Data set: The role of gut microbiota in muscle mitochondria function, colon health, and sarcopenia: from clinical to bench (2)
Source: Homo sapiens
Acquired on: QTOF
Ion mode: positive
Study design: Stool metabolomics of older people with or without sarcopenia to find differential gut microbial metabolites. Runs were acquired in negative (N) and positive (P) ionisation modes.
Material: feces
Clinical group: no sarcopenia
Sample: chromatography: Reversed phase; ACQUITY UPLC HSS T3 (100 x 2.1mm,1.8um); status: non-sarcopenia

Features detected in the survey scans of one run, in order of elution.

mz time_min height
80.948 9.50 4.5e2
443.350 9.50 3.6e2
320.228 9.51 2.7e2
452.321 9.51 2.7e2
349.273 9.53 3.7e2
501.354 9.54 4.9e2
431.315 9.57 7.4e2
279.158 9.57 6.2e2
301.141 9.58 9.1e2
149.023 9.59 8.2e2
207.159 9.59 3.2e2
351.213 9.60 3.0e2
929.485 9.60 4.0e2
570.915 9.60 3.7e2
395.276 9.62 2.7e2
309.205 9.63 5.1e2
321.240 9.65 2.4e2
207.159 9.72 4.0e2
511.232 9.73 4.7e2
441.373 9.73 4.0e2
295.227 9.74 3.2e2
482.404 9.74 2.8e2
324.290 9.75 5.2e2
107.967 9.77 8.2e2
570.915 9.80 2.6e2
337.235 9.80 2.5e2
229.141 9.83 3.8e2
429.319 9.84 8.7e2
89.060 9.84 3.2e2
372.290 9.85 3.4e2
333.203 9.85 3.1e2
427.243 9.85 2.7e2
295.227 9.86 2.7e2
443.349 9.86 2.5e2
553.280 9.87 6.6e2
350.277 9.89 6.6e2
427.358 9.90 2.9e2
346.270 9.93 5.1e2
454.388 9.93 3.3e2
445.367 9.94 4.1e2
